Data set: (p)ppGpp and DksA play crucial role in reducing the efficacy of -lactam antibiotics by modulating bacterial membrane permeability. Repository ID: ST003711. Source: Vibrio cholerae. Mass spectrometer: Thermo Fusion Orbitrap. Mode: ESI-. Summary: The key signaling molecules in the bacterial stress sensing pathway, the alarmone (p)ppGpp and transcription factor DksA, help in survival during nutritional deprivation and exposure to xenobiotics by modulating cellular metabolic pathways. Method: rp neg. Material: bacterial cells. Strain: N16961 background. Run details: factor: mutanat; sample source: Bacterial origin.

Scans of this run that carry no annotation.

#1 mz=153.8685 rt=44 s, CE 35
(153.8682,100%)
(148.0654,4%)
(118.8988,5%)
(118.0311,5%)
(88.8766,5%)
(78.9586,23%)
(52.0740,5%)

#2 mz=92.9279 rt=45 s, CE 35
(92.9278,100%)
(84.1480,13%)
(74.9587,13%)
(73.1762,13%)

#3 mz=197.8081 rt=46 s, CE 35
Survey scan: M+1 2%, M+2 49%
(197.8076,33%)
(162.8387,100%)
(160.8417,38%)

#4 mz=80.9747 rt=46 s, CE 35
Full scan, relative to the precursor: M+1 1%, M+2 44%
(76.5231,100%)
(61.9237,89%)
(56.9464,96%)

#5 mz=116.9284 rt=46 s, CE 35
(116.9282,78%)
(99.9254,100%)
(73.0290,5%)

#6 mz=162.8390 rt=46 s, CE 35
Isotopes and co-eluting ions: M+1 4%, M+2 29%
(162.8382,100%)
(96.7177,8%)
(94.9246,15%)
(91.6315,8%)
(90.6640,8%)
(83.2069,8%)
(80.1933,8%)
(77.5840,7%)

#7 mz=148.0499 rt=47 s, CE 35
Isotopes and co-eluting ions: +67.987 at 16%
(134.8817,49%)
(104.0597,82%)
(102.0555,100%)
(88.9303,46%)
(58.9827,46%)

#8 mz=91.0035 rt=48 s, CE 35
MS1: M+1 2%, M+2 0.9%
(84.9315,85%)
(74.6817,100%)
(64.8530,95%)
(61.3020,85%)
(51.7496,91%)

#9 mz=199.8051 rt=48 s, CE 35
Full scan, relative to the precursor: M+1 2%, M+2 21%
(199.8046,44%)
(164.8357,94%)
(162.8387,100%)

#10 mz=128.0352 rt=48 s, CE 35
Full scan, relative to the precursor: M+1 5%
(124.3604,100%)
(93.1721,94%)
(86.9081,79%)
(53.6876,88%)
(50.2857,85%)

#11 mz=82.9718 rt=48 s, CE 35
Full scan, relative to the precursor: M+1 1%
(71.4189,92%)
(63.0735,89%)
(62.7244,100%)
(56.3789,87%)
(55.9757,96%)
(54.2580,86%)

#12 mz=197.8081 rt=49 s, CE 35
(197.8076,32%)
(162.8387,100%)
(160.8417,39%)

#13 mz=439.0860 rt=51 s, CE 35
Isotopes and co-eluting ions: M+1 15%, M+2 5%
(171.9458,6%)
(96.9693,100%)
(96.9598,29%)
(96.9215,6%)
(78.9587,26%)

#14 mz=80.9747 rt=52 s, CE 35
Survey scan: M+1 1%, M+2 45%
(67.6446,100%)
(63.4654,86%)
(60.9060,73%)
(60.5587,80%)
(59.9640,83%)
(59.3166,81%)

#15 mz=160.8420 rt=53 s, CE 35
(160.8417,100%)
(150.0098,9%)
(149.9877,9%)
(130.9686,7%)
(117.0309,8%)
(99.9267,8%)
(92.9274,14%)
(61.9881,7%)
(59.9732,7%)

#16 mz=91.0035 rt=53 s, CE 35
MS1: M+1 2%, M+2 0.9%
(74.4735,73%)
(74.4047,100%)
(69.9291,76%)
(62.4964,75%)
(61.7213,86%)
(58.1679,87%)
(55.1308,83%)
(54.7072,77%)
(53.0193,84%)

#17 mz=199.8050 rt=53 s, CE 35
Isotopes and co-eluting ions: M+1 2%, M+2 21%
(199.8047,46%)
(164.8357,88%)
(162.8387,100%)
(96.9690,4%)
(78.9585,5%)

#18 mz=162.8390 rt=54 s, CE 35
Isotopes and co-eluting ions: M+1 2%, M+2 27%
(162.8386,100%)
(113.2572,11%)
(64.8797,9%)
(61.1384,12%)
(50.6807,10%)

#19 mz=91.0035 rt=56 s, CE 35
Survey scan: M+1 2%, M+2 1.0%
(89.3727,100%)
(73.6409,88%)

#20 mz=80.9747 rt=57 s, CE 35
(75.3416,90%)
(62.4695,98%)
(59.9964,94%)
(59.8483,98%)
(57.1283,100%)

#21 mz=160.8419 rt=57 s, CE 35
(160.8417,100%)
(150.5107,10%)
(146.2665,10%)
(101.4723,9%)
(100.2602,11%)
(89.0959,9%)
(85.6242,10%)
(83.2556,10%)
(60.7776,9%)
(57.5764,12%)
(57.3161,10%)
(57.1737,10%)

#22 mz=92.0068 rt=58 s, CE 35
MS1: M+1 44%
(79.3082,100%)
(59.8197,77%)

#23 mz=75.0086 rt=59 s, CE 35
(75.0084,100%)
(54.1246,14%)

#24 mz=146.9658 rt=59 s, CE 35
(129.8456,3%)
(105.0226,3%)
(102.0557,3%)
(74.0244,4%)
(61.9880,100%)

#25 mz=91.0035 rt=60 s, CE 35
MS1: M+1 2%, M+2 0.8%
(72.0120,100%)
(57.8351,95%)
(52.8844,99%)

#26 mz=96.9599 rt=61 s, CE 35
(96.9598,58%)
(79.9570,31%)
(78.9587,100%)

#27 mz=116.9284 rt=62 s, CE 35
(116.9282,79%)
(99.9254,100%)
(73.0290,5%)

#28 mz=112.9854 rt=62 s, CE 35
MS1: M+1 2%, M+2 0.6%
(112.9852,2%)
(68.9954,100%)

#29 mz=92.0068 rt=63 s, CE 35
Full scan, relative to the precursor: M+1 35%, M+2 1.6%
(70.5203,100%)
(65.3277,89%)
(60.5199,91%)

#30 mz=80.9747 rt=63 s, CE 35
(76.3980,100%)
(72.9054,96%)
(69.6269,77%)
(56.3008,74%)
(53.9900,82%)
(53.0771,76%)
(50.6135,83%)

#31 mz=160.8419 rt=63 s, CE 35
(160.8415,100%)
(79.1005,15%)
(66.0010,19%)
(65.9749,17%)

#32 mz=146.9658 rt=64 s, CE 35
(61.9880,100%)

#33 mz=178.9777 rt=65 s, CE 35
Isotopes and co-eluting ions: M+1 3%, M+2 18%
(178.9771,24%)
(134.9875,100%)
(90.9977,98%)
(90.9244,16%)
(78.9294,14%)
(64.0358,14%)
(56.0123,16%)

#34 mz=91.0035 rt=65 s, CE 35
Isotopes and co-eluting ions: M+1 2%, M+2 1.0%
(82.1830,94%)
(75.2392,85%)
(64.5946,99%)
(59.0323,99%)
(58.3041,100%)
(54.2303,97%)

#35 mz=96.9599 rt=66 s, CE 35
(96.9598,79%)
(79.9570,34%)
(78.9587,100%)

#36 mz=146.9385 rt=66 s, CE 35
(61.9880,100%)

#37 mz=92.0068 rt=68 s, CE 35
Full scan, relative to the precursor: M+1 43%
(83.0510,92%)
(67.0309,100%)
(65.4745,88%)
(52.5185,88%)

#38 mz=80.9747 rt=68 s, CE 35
(60.8108,93%)
(58.9432,100%)

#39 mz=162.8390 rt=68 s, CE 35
(162.8389,99%)
(131.9404,53%)
(123.9973,50%)
(118.9924,69%)
(96.0783,45%)
(88.9959,47%)
(61.9879,100%)

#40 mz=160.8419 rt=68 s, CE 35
(160.8415,100%)
(139.1575,33%)
(121.9050,29%)
(120.1181,36%)
(119.8635,27%)
(104.9857,35%)

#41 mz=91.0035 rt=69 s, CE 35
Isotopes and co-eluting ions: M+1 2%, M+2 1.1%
(72.0574,96%)
(59.0518,100%)

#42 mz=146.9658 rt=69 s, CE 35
(61.9881,100%)

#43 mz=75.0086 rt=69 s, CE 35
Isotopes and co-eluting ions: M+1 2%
(75.0085,100%)

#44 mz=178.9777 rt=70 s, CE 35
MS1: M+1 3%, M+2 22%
(165.7978,15%)
(162.9577,11%)
(134.9875,99%)
(107.1322,12%)
(90.9978,100%)
(90.9245,14%)
(63.0763,11%)

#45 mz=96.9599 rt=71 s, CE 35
(96.9598,91%)
(79.9570,47%)
(78.9587,100%)
(68.8874,2%)

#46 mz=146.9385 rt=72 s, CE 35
(61.9881,100%)

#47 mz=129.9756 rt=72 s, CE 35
(94.0187,3%)
(70.9873,2%)
(61.9880,100%)
(55.0738,2%)

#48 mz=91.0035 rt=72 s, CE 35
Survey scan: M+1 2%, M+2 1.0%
(77.0155,70%)
(70.6729,71%)
(62.6903,79%)
(61.6402,70%)
(59.8664,67%)
(59.8648,86%)
(58.3991,64%)
(51.9923,100%)

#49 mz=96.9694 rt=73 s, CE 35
(92.1307,2%)
(79.9570,44%)
(78.9587,100%)

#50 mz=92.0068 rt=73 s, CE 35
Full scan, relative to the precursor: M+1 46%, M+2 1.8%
(69.0071,100%)
(60.9014,87%)
(57.0854,85%)
(52.9032,80%)

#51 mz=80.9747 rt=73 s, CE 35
(60.7256,98%)
(55.0390,100%)
(52.6797,84%)
